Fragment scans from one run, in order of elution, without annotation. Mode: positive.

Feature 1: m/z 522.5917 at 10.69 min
# m/z	norm. int.
522.5947	100.0
320.8606	9.7
520.5903	9.7
244.0722	8.0
455.1818	7.9
489.2861	7.3
330.8698	6.8
198.9990	6.6
450.1304	6.6
458.4955	6.5
503.4031	6.5
519.1302	6.5
252.8746	6.4
252.9695	6.4
456.8321	6.2
464.5152	6.1
520.3320	6.1
269.2072	5.9
388.3240	5.9
270.2629	5.8
336.1434	5.8
503.2870	5.8
453.3112	5.7
486.3060	5.7
366.1276	5.5
243.1186	5.4
460.2101	5.4
507.2685	5.4

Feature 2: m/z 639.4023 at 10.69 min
# m/z	norm. int.
639.4067	100.0
637.3940	12.3
441.2945	9.9
592.3144	9.3
226.9525	9.1
191.1496	8.8
570.3075	8.5
573.8586	8.2
362.9320	7.6
158.9631	7.5
365.9258	7.3
265.9647	6.7
424.6766	6.7
524.1119	6.7
526.3468	6.4
130.1680	6.2
634.8643	6.2
392.8195	6.1
619.7513	6.1
588.8828	5.9
572.3387	5.8
162.0503	5.6
245.1866	5.6
232.9831	5.5
284.2596	5.5
420.8832	5.5
271.1470	5.3
434.1205	5.3

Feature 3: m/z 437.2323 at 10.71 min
# m/z	norm. int.
437.2318	100.0
435.2187	6.1
398.2368	5.6
184.8894	5.0
296.3294	4.9
263.1606	4.8
320.8686	4.7
252.8743	4.6
301.1732	4.5
363.1504	4.5
388.6562	4.5
243.2793	4.2
371.1605	4.2
214.2551	4.1
238.9929	4.1
254.8779	4.1
315.8392	3.9

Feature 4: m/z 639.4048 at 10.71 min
# m/z	norm. int.
639.4036	100.0
569.3097	19.8
226.9515	18.1
637.2465	10.5
158.9687	8.2
364.2743	7.5
129.9883	7.0
573.8425	7.0
636.4369	6.2
239.9661	5.9
244.1243	5.9
296.9944	5.9
471.0219	5.8
570.3124	5.8
591.2885	5.8
597.4894	5.8
454.9681	5.6
505.2877	5.6
582.8499	5.6
287.1719	5.5
469.2268	5.5
294.9504	5.3
637.3602	5.3
253.8717	5.2
333.9494	5.2
621.6633	5.2
228.9537	5.1
504.9165	5.1

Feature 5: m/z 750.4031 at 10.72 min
# m/z	norm. int.
709.3781	100.0
711.3736	46.6
710.3813	43.1
746.8445	15.8
712.3790	14.6
693.3677	14.3
747.8538	11.1
474.9866	9.1
683.4127	9.0
683.4824	6.7
209.1242	6.4
454.2595	6.4
623.3317	6.4
227.9520	6.3
337.2379	6.2
430.9156	6.2
684.9661	6.2
329.2238	5.9
474.9394	5.9
230.9334	5.8
417.2479	5.8
567.8702	5.8
556.8456	5.6
708.8757	5.6
270.9856	5.5
684.4141	5.5
707.7952	5.5
746.9526	5.4

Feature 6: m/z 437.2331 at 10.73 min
# m/z	norm. int.
437.2351	100.0
184.8866	15.4
320.8552	9.6
214.2508	8.3
435.2336	8.3
270.3227	7.9
184.9082	7.1
281.9084	6.2
433.5268	5.5
435.4077	5.4
179.1078	5.1
435.2802	5.0
371.1648	4.9
429.7600	4.8
232.9796	4.6
434.2939	4.4
393.1975	4.3

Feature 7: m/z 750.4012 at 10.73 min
# m/z	norm. int.
709.3774	100.0
710.3813	69.5
711.3757	60.8
746.8563	26.4
712.3844	21.1
747.8516	15.7
655.3139	11.8
474.9654	11.5
713.3875	10.2
747.4888	10.1
201.9630	9.1
693.3404	8.8
430.9119	8.5
311.8871	8.2
388.2095	7.6
337.1396	7.4
455.2955	7.2
226.9469	7.1
242.9289	7.1
412.9179	7.1
535.3605	6.9
462.0383	6.8
587.5831	6.8
679.4681	6.8
311.9236	6.6
370.2397	6.6
328.1741	6.4
552.3608	6.4

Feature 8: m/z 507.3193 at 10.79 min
# m/z	norm. int.
441.2982	100.0
256.2668	46.3
492.5471	30.8
284.2957	23.5
286.3116	21.2
442.2993	20.7
505.3340	18.6
285.2917	17.1
443.3000	17.1
498.2997	16.5
282.3149	15.0
270.3157	14.7
355.3893	14.5
256.3141	13.7
171.0520	13.4
254.2866	13.4
283.3188	13.4
439.1697	13.4
254.2123	13.2
291.9346	13.2
437.2358	13.2
116.1019	12.7
334.3512	12.4
326.3347	11.9
493.5524	11.9
372.2234	11.6
100.0753	11.4
131.9362	11.4

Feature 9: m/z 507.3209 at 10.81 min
# m/z	norm. int.
441.2972	100.0
507.3258	85.8
254.2892	65.0
284.2943	44.2
282.3207	42.9
437.2341	41.6
492.5486	32.0
255.2890	26.7
442.2982	25.4
155.0666	19.5
155.1831	17.2
256.2650	17.2
271.1473	16.8
287.1393	16.5
503.1849	16.2
313.3554	15.8
371.8278	15.8
389.3722	15.8
100.0792	15.5
204.8673	15.5
352.3865	15.5
417.9165	15.2
268.3037	14.9
310.3680	14.9
488.5121	14.5
133.0816	14.2
158.9669	14.2
226.9444	14.2

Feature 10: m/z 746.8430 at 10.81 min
# m/z	norm. int.
709.3823	100.0
710.3862	31.9
711.3821	26.8
746.8431	19.0
540.8848	6.6
743.4540	6.4
226.9541	6.2
452.7906	5.4
744.8172	5.4
698.8256	4.4
388.8549	4.1
265.9617	4.1
209.0416	3.9
136.0040	3.8
226.9804	3.8
238.9261	3.8
262.8776	3.8
744.4160	3.6
297.8091	3.5
347.2721	3.5
472.9262	3.5
743.6576	3.5
245.0964	3.4
326.8758	3.4
362.9210	3.4
562.8754	3.4
678.4654	3.4
184.8899	3.3

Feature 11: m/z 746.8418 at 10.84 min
# m/z	norm. int.
709.3809	100.0
710.3835	33.4
711.3806	16.6
746.8419	12.9
200.9520	8.0
744.8267	7.2
744.4518	6.2
541.8882	5.5
430.9067	5.5
693.3568	5.3
631.4349	4.7
247.2133	4.5
623.3339	4.5
683.4385	4.4
709.5401	4.4
522.2475	4.3
132.9902	4.0
292.1146	4.0
663.3027	4.0
375.0891	3.9
503.2292	3.9
655.3053	3.9
709.9565	3.9
614.8958	3.8
310.0314	3.7
504.5605	3.7
653.3606	3.7
279.1723	3.6

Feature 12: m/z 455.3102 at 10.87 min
# m/z	norm. int.
455.3124	100.0
453.2990	3.8
453.7809	3.0
453.3311	2.6
324.9048	2.3
182.8921	2.2
216.9199	2.1
181.9486	2.0
368.9576	2.0
385.2074	1.8
389.1705	1.8
408.4529	1.8
337.1320	1.8
133.0834	1.8
289.0941	1.8
315.1590	1.7
175.0174	1.7
189.0144	1.6
391.1872	1.6
320.8611	1.3
394.3933	1.3
252.8728	1.3
452.5088	1.3
226.9467	1.1

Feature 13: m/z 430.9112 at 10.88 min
# m/z	norm. int.
226.9507	100.0
158.9640	19.3
149.0248	17.9
429.3139	14.4
167.0370	13.0
429.2766	11.3
294.9423	10.5
429.2324	9.2
428.2661	8.7
177.1131	7.5
197.0464	7.3
360.1346	7.3
140.0884	7.1
293.1758	6.5
417.2968	6.5
158.9989	6.0
353.2113	5.7
127.1473	5.6
311.3037	5.6
344.9382	5.6
219.1241	5.4
265.9542	5.4
294.1785	5.4
362.9263	5.2
388.3700	5.2
384.2003	5.0
184.8923	4.9
388.2876	4.9

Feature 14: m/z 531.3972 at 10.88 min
# m/z	norm. int.
531.4002	100.0
226.9499	57.0
528.4340	20.0
529.3226	19.7
529.8139	16.7
219.9232	16.4
432.9093	15.6
479.3820	15.3
279.1947	15.1
359.2098	14.8
297.0357	14.2
455.3407	14.0
528.6033	14.0
166.0928	13.4
397.8042	13.1
310.9738	12.9
158.9593	12.6
430.9240	12.6
455.3159	12.6
140.0413	12.3
221.0402	12.3
237.1811	12.3
189.0828	12.1
262.0963	12.1
529.5510	12.1
362.1201	11.5
471.7868	11.5
489.8396	11.5

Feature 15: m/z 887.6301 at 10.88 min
# m/z	norm. int.
539.2397	100.0
455.3090	73.6
456.3166	17.1
226.9500	15.3
540.2434	9.8
615.2581	9.7
473.3140	8.1
555.2408	7.4
228.2045	6.6
614.7606	6.3
401.9431	6.0
439.5099	5.8
329.1684	5.7
431.7878	5.5
471.2466	5.5
597.3436	5.5
604.9557	5.2
614.2771	5.1
887.6265	5.1
413.2614	5.0
609.2464	5.0
362.9272	4.9
463.8579	4.9
583.8835	4.9
817.5084	4.9
608.2534	4.8
320.8781	4.6
325.0591	4.6

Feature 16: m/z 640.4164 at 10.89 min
# m/z	norm. int.
640.4130	100.0
200.1117	38.2
185.1301	31.8
283.2578	31.2
226.9520	30.0
587.2836	29.4
549.8235	28.8
137.1129	27.7
571.3234	27.7
228.9598	27.1
637.9535	27.1
268.9550	26.5
311.2897	26.5
637.5482	26.5
158.9637	25.9
569.3127	25.9
570.3677	25.9
171.1190	24.7
336.9348	24.7
536.3322	24.7
324.8510	24.1
606.3859	23.5
369.7876	22.9
395.2203	22.9
506.7518	22.9
596.8087	22.4
638.4580	22.4
203.0645	21.8

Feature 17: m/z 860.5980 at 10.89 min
# m/z	norm. int.
441.2946	100.0
438.5031	38.7
439.5051	31.7
455.3143	19.8
226.9499	18.0
442.2991	17.2
388.8377	14.6
498.9108	10.4
405.9309	9.6
729.8852	8.7
430.9074	8.5
440.2320	8.3
178.9863	8.1
247.1155	8.1
343.8487	8.1
316.1648	8.0
442.3809	8.0
639.4037	8.0
270.9842	7.2
441.8076	7.2
539.2305	7.2
438.4174	7.0
624.8582	7.0
824.0596	7.0
443.2997	6.9
856.7536	6.9
858.5616	6.9
407.1066	6.7

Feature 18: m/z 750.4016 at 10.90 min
# m/z	norm. int.
709.3822	100.0
710.3874	57.3
711.3813	48.0
712.3842	13.5
713.3855	6.3
750.4035	4.7
747.8570	3.8
695.3453	3.5
693.3469	3.2
748.8332	3.0
746.8489	2.9
694.3516	2.9

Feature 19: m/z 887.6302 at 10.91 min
# m/z	norm. int.
539.2439	100.0
455.3139	87.1
456.3144	31.0
226.9522	11.4
457.3163	11.3
243.9408	8.7
540.2509	7.2
496.3390	6.8
538.2399	5.9
155.1460	5.7
430.9202	5.7
135.0056	5.6
158.9670	5.5
291.2346	5.1
615.2567	5.1
380.3149	5.0
444.9442	5.0
840.4780	5.0
555.2620	4.9
294.9389	4.8
457.3549	4.8
538.8865	4.7
543.2333	4.5
550.9279	4.5
582.0746	4.5
788.8272	4.5
770.8650	4.3
404.9109	4.2

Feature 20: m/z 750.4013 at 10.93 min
# m/z	norm. int.
709.3804	100.0
711.3790	55.9
710.3835	50.8
712.3800	17.9
693.3458	7.9
713.3831	4.8
694.3522	3.7
750.4022	3.7
226.9510	3.4
747.8489	3.1
695.3514	3.1
746.8502	3.0
653.3126	2.2

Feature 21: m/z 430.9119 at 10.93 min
# m/z	norm. int.
226.9514	100.0
158.9651	19.2
149.0264	10.6
229.0719	10.6
116.0824	10.2
144.0861	9.9
429.2687	9.9
416.2538	9.8
243.1310	9.0
275.1681	8.2
429.3169	7.7
227.9587	6.6
323.1468	6.4
259.1156	6.3
429.1794	6.0
150.0198	5.8
365.1002	5.8
374.2761	5.8
260.0808	5.7
184.8871	5.4
294.9516	5.4
428.2975	5.4
346.9640	5.1
415.2455	4.1

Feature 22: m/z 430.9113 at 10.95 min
# m/z	norm. int.
226.9521	100.0
158.9639	27.1
429.3136	19.5
149.0222	17.0
227.9514	10.7
90.9802	8.7
428.2196	7.0
275.1700	6.6
293.1762	6.3
311.3091	6.3
320.8579	6.3
305.1172	6.2
401.0553	6.2
141.1675	6.0
415.2563	6.0
122.0277	5.9
428.2917	5.9
127.1489	5.6
161.0159	5.4
327.1376	5.4
397.2356	5.4
428.7346	5.4
390.1816	5.2
429.2045	5.2
127.1657	5.1
206.8604	5.0
292.8907	5.0
154.0052	4.8

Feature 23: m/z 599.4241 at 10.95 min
# m/z	norm. int.
599.4280	100.0
596.3895	31.7
158.9662	16.1
226.9518	10.8
227.9529	8.9
430.9190	8.7
597.4966	8.5
597.3898	7.4
362.9204	7.2
423.2264	5.9
564.3589	5.9
165.1126	5.1
184.8871	5.1
372.9800	5.0
487.4482	5.0
187.0747	4.7
261.1509	4.7
516.2690	4.6
487.2988	4.5
560.5499	4.5
169.8956	4.4
369.2228	4.4
457.2737	4.4
356.9027	4.3
426.4876	4.3
363.9284	4.2
364.9370	4.2
391.1886	4.1

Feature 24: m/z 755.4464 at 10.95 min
# m/z	norm. int.
711.3792	100.0
712.3822	70.9
710.3838	45.1
713.3858	19.1
755.4501	9.8
714.3849	8.5
694.3571	6.9
695.3474	5.3
709.3790	4.2
753.5009	4.1
752.4061	4.0
226.9549	3.8
752.4738	3.8
753.4005	3.6
387.2060	3.6
655.3131	3.4
696.3491	3.3
751.5317	3.2
752.5575	3.0
321.2537	2.7
369.1960	2.7
712.5234	2.7
294.9447	2.7
708.0892	2.7
656.3199	2.6
710.3205	2.6
430.9041	2.5
708.8425	2.5

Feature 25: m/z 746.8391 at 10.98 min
# m/z	norm. int.
709.3813	100.0
710.3847	27.9
711.3820	15.4
693.3479	5.9
746.8463	4.9
694.3586	2.6
744.8378	2.2

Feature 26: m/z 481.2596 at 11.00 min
# m/z	norm. int.
481.2606	100.0
441.3004	9.9
261.1053	6.1
345.9077	6.1
423.2213	6.0
226.1172	5.7
474.2893	5.7
420.2296	5.5
456.8471	5.5
226.9469	5.3
173.0983	5.2
185.1493	5.1
413.1811	5.1
442.3071	5.1
220.9343	5.0
394.2205	5.0
451.2282	5.0
479.2693	5.0
479.3611	4.9
479.4001	4.7
226.2129	4.5
382.1439	4.5
103.0856	4.4
413.2741	4.4
208.9558	4.3
443.3155	4.3
200.8813	4.0
478.3026	4.0

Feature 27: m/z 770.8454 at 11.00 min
# m/z	norm. int.
226.9513	100.0
498.8970	55.7
430.9127	35.6
499.9084	30.6
158.9647	28.6
634.8781	19.2
566.8943	16.9
362.9267	14.4
607.5880	14.4
248.2058	13.2
200.9547	12.4
496.8732	11.7
569.3233	11.7
352.8043	11.2
108.0833	10.7
592.8148	10.7
245.1145	10.4
388.8648	10.4
428.9108	10.4
461.0894	10.4
539.2359	10.2
647.8212	10.2
751.8026	10.2
767.4570	10.2
767.5459	10.2
679.9604	9.9
685.3787	9.9
294.9385	9.7

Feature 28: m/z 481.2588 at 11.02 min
# m/z	norm. int.
481.2615	100.0
441.2962	20.8
442.2977	13.3
311.1713	11.0
479.4576	10.8
246.8755	10.6
127.1522	9.8
376.9221	9.4
443.2995	9.4
240.2691	9.1
307.1890	9.1
142.9417	8.7
123.0984	8.3
479.3312	7.7
289.1187	7.5
226.9533	7.1
255.0408	7.1
293.1801	7.1
479.2533	7.1
60.9583	6.9
218.8980	6.9
301.1599	6.9
253.0298	6.7
260.8131	6.7
478.2338	6.7

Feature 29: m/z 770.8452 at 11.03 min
# m/z	norm. int.
226.9512	100.0
158.9627	87.3
362.9198	52.0
498.9009	48.4
430.9117	32.0
566.8929	26.8
634.8721	25.5
567.8965	22.9
566.9761	20.3
645.0747	19.9
711.8431	18.0
534.0272	17.7
337.1148	17.3
770.8486	17.3
216.9208	16.7
257.0981	16.7
129.9978	16.0
469.9220	16.0
294.9309	15.0
441.2926	15.0
482.7795	15.0
487.3468	15.0
222.9802	14.4
334.0960	14.4
431.9113	14.4
208.0958	13.7
352.8011	13.4
636.8970	13.4

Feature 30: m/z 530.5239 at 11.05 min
# m/z	norm. int.
530.5267	100.0
226.9539	33.9
158.9618	15.8
362.9192	15.2
455.3123	13.8
266.0819	10.7
162.9105	10.1
462.2325	8.8
512.3019	8.6
347.1498	8.2
363.1686	8.2
326.9470	7.6
527.4257	7.6
343.8981	7.4
430.9044	7.4
527.8371	7.4
275.0942	7.2
299.0951	6.8
464.2628	6.8
492.5278	6.8
511.3872	6.4
527.2919	6.2
528.5562	5.4

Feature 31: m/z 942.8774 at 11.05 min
# m/z	norm. int.
510.5623	100.0
511.5610	36.7
226.9496	35.1
438.5007	24.6
512.5698	20.5
741.8789	20.0
508.5855	16.5
362.9240	15.5
522.6015	13.8
634.8735	13.4
265.9635	11.1
242.9297	10.6
281.1546	10.6
455.3143	10.0
427.8822	9.8
488.8775	9.8
524.8331	9.8
468.7935	9.6
352.8314	9.4
491.9044	9.2
612.1802	9.0
523.6071	8.8
703.5847	8.8
282.3171	8.6
296.0807	8.3
321.8570	8.3
439.5118	8.3
513.5828	8.3

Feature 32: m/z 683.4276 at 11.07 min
# m/z	norm. int.
683.4338	100.0
226.9490	19.5
613.3450	18.2
681.4445	13.1
469.9405	10.9
158.9651	10.7
330.2371	10.5
671.4884	10.5
142.9418	10.2
283.2669	10.0
680.4451	9.8
481.2072	8.8
551.3203	8.7
681.3777	7.8
129.9911	7.6
374.2265	7.5
454.1343	7.5
528.2350	7.3
557.2837	7.1
251.1720	6.8
298.2868	6.8
300.9600	6.8
306.1646	6.8
321.8570	6.8
364.9904	6.8
597.3267	6.8
679.4072	6.8
216.9240	6.6

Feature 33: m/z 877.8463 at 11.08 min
# m/z	norm. int.
873.5798	100.0
874.5818	47.7
595.2798	38.8
594.2812	38.6
534.2562	36.4
596.2833	31.4
535.2615	28.1
593.2730	18.4
441.3040	17.8
536.2703	17.1
875.5754	13.0
226.9532	12.7
592.2772	12.1
533.2484	11.7
815.5123	10.5
597.2869	10.4
456.3160	10.1
455.3065	9.5
401.9361	9.1
608.8787	8.0
594.4118	7.2
265.9624	6.5
725.7326	6.1
676.9247	5.8
430.9149	5.7
872.5762	5.7
537.2659	5.6
216.9211	5.5

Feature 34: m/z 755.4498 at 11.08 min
# m/z	norm. int.
711.3817	100.0
712.3845	69.2
710.3843	50.3
713.3889	12.4
696.3540	6.2
694.3535	6.0
695.3499	5.5
709.3735	5.5
755.4585	3.9
714.3874	3.9
226.9538	3.4
752.4025	2.9
655.3104	2.8
656.3230	2.8
697.3582	2.7
753.4836	2.6
430.9127	2.4
633.4369	2.2
753.4189	2.2

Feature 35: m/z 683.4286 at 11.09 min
# m/z	norm. int.
683.4299	100.0
226.9522	9.5
495.2694	8.7
634.8594	7.2
346.3378	7.0
227.9587	6.5
311.2917	6.5
267.1312	6.3
344.2262	6.3
613.3527	6.3
313.1755	6.2
453.1884	6.2
345.1573	6.1
327.0797	5.9
419.1906	5.8
298.1833	5.6
445.1660	5.6
455.3220	5.6
467.8584	5.6
194.1218	5.5
681.3300	5.5
271.1536	5.4
551.1233	5.4
681.4106	5.4
359.0337	5.2
656.9670	5.2
233.1168	5.1
265.9693	5.1

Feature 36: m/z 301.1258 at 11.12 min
# m/z	norm. int.
301.1252	100.0
232.9846	11.4
207.1720	9.7
184.8925	8.7
286.2220	7.8
151.1336	7.6
186.8837	6.6
299.1783	5.9

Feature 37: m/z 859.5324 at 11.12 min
# m/z	norm. int.
859.5401	100.0
226.9519	54.8
441.2959	41.7
447.9029	14.2
442.2980	13.3
438.5011	13.1
551.7484	12.9
439.4975	12.0
423.3030	11.7
583.8697	11.5
333.2410	11.3
537.9332	11.3
655.4510	11.3
200.9554	10.9
382.8249	10.9
158.9815	10.6
158.9614	10.4
494.1131	10.4
303.0341	10.2
455.3210	10.0
465.2138	10.0
355.2944	9.8
362.9261	9.8
498.8180	9.8
824.7748	9.8
857.5048	9.8
325.0615	9.5
243.9443	9.3

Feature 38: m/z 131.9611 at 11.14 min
# m/z	norm. int.
130.1605	100.0
111.0962	19.2
105.9548	18.7
103.9547	18.2
121.0865	18.2
130.0616	17.8

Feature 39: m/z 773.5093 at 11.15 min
# m/z	norm. int.
771.4919	100.0
226.9530	40.7
158.9621	24.0
430.9130	22.2
498.9004	21.3
279.1961	16.3
566.8784	15.8
773.5114	13.2
362.9276	8.7
401.9433	7.1
265.9603	6.7
359.2229	6.7
567.8968	6.4
267.9715	6.3
635.8800	6.2
351.8304	6.0
498.9710	6.0
219.1017	5.9
410.2588	5.9
434.9635	5.9
637.0237	5.9
225.1971	5.8
280.1176	5.8
245.0780	5.7
431.9212	5.7
713.5233	5.7
279.1198	5.5
330.0854	5.5

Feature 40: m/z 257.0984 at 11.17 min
# m/z	norm. int.
257.1004	100.0
255.1160	9.8
190.9713	5.3
173.9930	5.2
120.9880	5.1
90.9727	4.8
197.1061	4.7
213.1391	4.6
129.9845	4.5
255.1886	3.7

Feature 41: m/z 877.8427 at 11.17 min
# m/z	norm. int.
873.5803	100.0
874.5812	60.5
594.2757	44.7
875.5869	23.8
595.2916	23.5
226.9500	23.3
534.2569	18.9
430.9138	17.6
593.2702	14.8
596.2921	14.0
265.9619	10.7
362.9263	10.3
709.3739	8.3
605.8926	8.0
455.3154	7.8
535.2641	7.8
533.2578	7.5
873.2546	7.5
592.2702	7.4
406.9631	7.0
441.3089	6.1
347.0983	6.0
584.9066	6.0
217.1127	5.7
292.9593	5.6
642.8439	5.6
438.5072	5.4
790.4832	5.4

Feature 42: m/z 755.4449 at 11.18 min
# m/z	norm. int.
711.3799	100.0
712.3851	58.3
710.3862	39.4
713.3856	22.6
696.3531	5.5
694.3489	5.0
714.3875	4.9
695.3532	3.6
709.3871	3.0
755.4551	2.8
752.4161	2.2
655.3165	2.2
442.2943	2.1

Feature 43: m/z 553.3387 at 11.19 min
# m/z	norm. int.
497.2786	100.0
498.2803	57.7
551.3538	42.7
550.6243	24.7
551.6306	21.7
441.2149	20.3
492.5503	18.7
493.5512	9.1
226.9503	8.8
499.2829	8.5
420.8908	7.6
483.2582	6.2
151.0432	5.7
254.2839	5.7
268.3108	5.7
516.2677	5.7
415.3442	5.6
155.0663	5.5
509.5529	5.2
311.1778	5.0
551.4194	5.0
390.9162	4.9
512.5574	4.9
279.1286	4.8
287.1218	4.8
532.5878	4.8
469.9133	4.7
534.5667	4.7

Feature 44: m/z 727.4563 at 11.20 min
# m/z	norm. int.
727.4562	100.0
226.9506	14.7
320.8607	12.5
685.4257	11.7
252.8809	8.7
559.8516	8.7
589.2829	8.5
595.0945	8.5
725.4080	8.2
725.5330	7.7
524.8344	7.6
592.8461	7.6
593.7263	7.3
664.4655	7.3
725.4509	7.3
485.3008	7.1
595.8619	7.1
646.2570	7.1
201.0732	7.0
456.8301	7.0
711.3589	6.6
401.1580	6.3
445.0604	6.2
537.2506	6.2
658.7885	6.2
160.9626	6.0
265.9676	6.0
461.3374	6.0

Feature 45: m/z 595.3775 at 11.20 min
# m/z	norm. int.
595.3781	100.0
497.2792	78.9
525.2892	22.1
498.2811	11.8
226.9469	10.4
254.2785	9.2
441.2224	8.1
388.8492	7.8
199.0914	7.4
593.6341	7.4
545.6464	7.1
362.9280	7.0
550.5929	6.7
526.2888	6.5
442.2211	5.9
252.8755	5.8
497.9518	5.7
162.9736	5.5
184.8883	5.5
508.7751	5.5
282.3171	5.4
347.3974	5.4
278.2216	5.3
294.9449	5.3
592.4322	5.3
486.9156	5.1
522.4086	5.1
527.2933	5.1

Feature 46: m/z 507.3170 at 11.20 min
# m/z	norm. int.
507.3233	100.0
282.3140	42.0
492.5504	35.8
256.2615	34.7
254.2825	30.1
284.2903	28.1
469.3297	23.5
255.2903	22.2
437.2346	21.5
493.5564	20.2
504.5041	19.3
257.2637	17.8
438.2390	17.8
504.2828	13.8
338.3778	13.6
129.9873	12.7
301.2078	12.5
232.1300	12.3
128.0422	12.1
265.9642	12.1
373.2175	11.2
504.8190	10.8
97.1109	10.3
287.3107	10.3
459.2295	10.3
155.1679	9.7
171.1349	9.7
291.0741	9.7

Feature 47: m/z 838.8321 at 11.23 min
# m/z	norm. int.
226.9526	100.0
566.8848	26.6
362.9237	25.1
702.8761	25.1
430.9063	19.9
634.8811	16.4
469.3312	11.9
770.8413	11.5
771.4796	11.4
498.9517	11.0
498.9041	10.6
837.1614	10.4
236.9058	9.7
601.0715	9.3
227.9536	8.9
442.3022	8.8
559.2209	8.8
836.4648	8.8
343.8419	8.6
537.9290	8.6
567.8925	8.6
301.1906	8.2
311.0059	8.2
363.9371	8.2
508.8515	8.2
244.9620	8.0
705.2785	7.8
711.3795	7.8

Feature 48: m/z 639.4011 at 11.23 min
# m/z	norm. int.
639.4041	100.0
569.3140	18.0
226.9516	14.6
232.9768	11.5
215.1712	10.1
570.3182	9.3
317.1428	8.8
158.9615	8.3
406.7701	8.1
162.9914	7.5
311.3123	7.4
365.8798	7.0
637.2880	6.8
591.2966	6.7
284.8132	6.5
129.9840	6.4
300.8557	6.4
320.0058	6.4
353.8107	6.4
520.5908	6.4
556.3725	6.4
636.9564	6.4
637.4664	6.4
142.0577	6.2
227.9525	6.2
401.9372	6.2
108.0771	6.1
437.1773	5.9

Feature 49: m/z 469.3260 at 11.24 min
# m/z	norm. int.
469.3268	100.0
129.9865	18.7
265.9604	18.7
467.3434	9.7
226.9505	8.8
401.9506	8.5
467.2496	7.3
466.7714	7.2
427.2709	6.2
172.1110	6.0
197.0378	5.9
343.2176	5.9
453.2714	5.7
142.9435	5.6
402.9328	5.6
264.9261	5.5
286.0262	5.5
341.1743	5.4
466.3167	5.2
243.1208	5.1
345.1264	5.1
354.8474	5.1
404.1681	5.1
158.9665	5.0
267.9700	4.9
224.0207	4.7
268.8895	4.7
400.9936	4.7

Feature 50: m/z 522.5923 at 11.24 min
# m/z	norm. int.
522.5938	100.0
320.8639	8.5
455.3003	7.0
184.8871	5.2
241.2748	4.1
305.1505	4.0
464.5110	4.0
520.5811	3.9
477.3140	3.9
520.2852	3.9
352.7997	3.5
477.1574	3.3
226.9553	3.2
173.0743	3.2
184.9810	3.2
201.2082	3.1
252.8730	3.1
271.3230	3.1
456.8431	3.1
253.8715	3.0
298.3024	3.0
391.3049	3.0
503.3387	3.0
465.5134	2.9
214.2608	2.9
519.8359	2.9
182.8946	2.8
493.8865	2.8

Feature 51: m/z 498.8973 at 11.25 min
# m/z	norm. int.
226.9516	100.0
158.9640	22.6
456.3194	21.2
455.3114	19.9
362.9243	17.3
496.5409	10.6
496.5708	10.1
294.9348	9.4
458.9572	7.9
497.2543	7.9
496.3177	7.7
265.9767	7.5
497.3844	6.7
223.8003	6.5
428.2794	6.2
252.8863	6.0
254.2873	6.0
227.9552	5.9
277.9023	5.6
242.9843	5.5
313.2729	5.5
165.0095	5.4
228.9625	5.4
320.8714	5.4
496.2540	5.4
492.1940	5.2
133.0603	5.1
349.1756	5.0

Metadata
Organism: Cyanobacteria
Instrument: maXis
Preparation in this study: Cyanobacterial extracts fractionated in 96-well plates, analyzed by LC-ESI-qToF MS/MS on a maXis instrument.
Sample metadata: method: LC-ESI-qToF MS/MS, maXis
Study: Cyanobacteria
Accession: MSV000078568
